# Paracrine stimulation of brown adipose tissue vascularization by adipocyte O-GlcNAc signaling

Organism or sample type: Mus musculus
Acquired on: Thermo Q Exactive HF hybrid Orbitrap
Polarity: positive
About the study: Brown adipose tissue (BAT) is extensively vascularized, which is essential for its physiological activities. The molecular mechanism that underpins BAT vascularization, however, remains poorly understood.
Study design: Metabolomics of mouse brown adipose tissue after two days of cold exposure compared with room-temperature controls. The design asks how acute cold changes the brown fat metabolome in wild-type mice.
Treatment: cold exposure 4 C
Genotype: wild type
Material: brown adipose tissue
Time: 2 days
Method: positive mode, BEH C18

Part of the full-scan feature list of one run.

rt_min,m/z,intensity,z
5.71,73.0649,3.6e6,-
5.71,143.9592,1.8e6,-
5.71,149.0451,5.0e5,-
5.71,195.0870,3.7e5,-
5.72,401.3154,3.8e5,-
5.73,229.1412,2.5e6,-
5.74,198.1491,1.3e6,1
5.74,201.1124,1.1e6,-
5.74,223.0943,9.8e5,-
5.74,220.1310,7.0e5,1
5.74,218.1389,4.5e5,-
5.74,211.0943,3.9e5,-
5.74,125.9864,3.9e5,-
5.77,104.9635,1.4e6,-
5.77,134.9966,6.7e5,-
5.78,200.1648,1.0e6,1
5.78,222.1466,4.6e5,-
5.80,84.9598,4.0e6,-
5.82,163.0392,1.8e6,1
5.82,217.0473,8.0e5,-
5.82,182.1542,3.3e5,-
5.83,132.9584,2.9e6,-
5.85,163.0755,2.9e6,1
5.85,185.0576,7.6e5,-
5.85,145.0650,5.0e5,-
5.86,84.9599,4.1e6,-
5.86,169.1201,6.2e5,-
5.86,188.1284,3.9e5,-
5.89,73.0649,3.5e6,-
5.90,132.9584,2.9e6,-
5.90,87.0806,2.4e6,-
5.91,143.9592,1.8e6,-
5.95,141.9588,3.8e6,-
5.95,73.0649,3.5e6,-
5.95,134.9966,6.6e5,-
5.98,125.9864,4.3e5,-
5.99,91.0391,1.6e6,-
5.99,172.1334,7.8e5,1
5.99,240.1571,6.4e5,1
5.99,186.1491,5.2e5,1
6.00,73.0649,3.5e6,-
6.00,132.9584,2.9e6,-
6.00,229.1411,2.2e6,-
6.00,134.9966,6.6e5,-
6.01,87.0806,2.4e6,-
6.01,118.9791,1.1e6,-
6.03,143.9592,1.8e6,-
6.04,194.1178,4.2e5,-
6.05,84.9598,4.5e6,-
6.05,141.9588,3.8e6,-
6.05,132.9584,2.9e6,-
6.06,175.0756,5.5e5,1
6.10,198.1492,1.2e6,1
6.10,216.1596,6.3e5,1
6.10,238.1415,5.0e5,-
6.11,87.0806,2.4e6,-
6.12,236.1678,8.3e5,1
6.12,134.9966,6.9e5,-
6.13,161.0939,1.5e6,1
6.14,84.9598,4.6e6,-
6.14,125.9864,4.4e5,-
6.15,143.9592,1.8e6,-
6.16,200.1647,4.0e6,1
6.16,141.9588,3.9e6,-
6.16,73.0649,3.6e6,-
6.16,132.9584,3.0e6,-
6.16,222.1466,1.3e6,1
6.16,254.1727,1.1e6,1
6.19,134.9966,7.6e5,-
6.23,202.1804,1.6e6,1
6.23,150.9690,1.1e6,-
6.23,224.1622,6.9e5,-
6.26,87.0805,2.4e6,-
6.26,183.0994,8.5e5,-
6.26,143.1069,5.2e5,-
6.26,125.0963,5.0e5,-
6.27,225.0430,3.9e5,-
6.27,185.1538,3.3e5,-
6.28,207.1357,3.7e5,-
6.28,167.1432,3.6e5,-
6.29,84.9598,4.7e6,-
6.29,134.9966,7.5e5,-
6.29,331.2166,6.9e5,1
6.30,125.9864,4.3e5,-
6.31,73.0649,3.6e6,-
6.31,132.9584,3.1e6,-
6.31,143.9591,1.8e6,-
6.32,219.1744,3.1e6,1
6.32,91.0391,1.7e6,-
6.32,270.2062,4.7e5,-
6.32,332.2429,4.4e5,1
6.32,292.1881,3.9e5,-
6.33,155.1068,4.6e5,-
6.33,88.9685,4.5e5,-
6.34,119.0856,3.9e6,1
6.34,161.0123,1.2e6,-
6.35,141.9588,3.9e6,-
6.36,212.1647,9.5e5,-
6.36,234.1465,4.7e5,1
6.37,134.9966,7.8e5,-
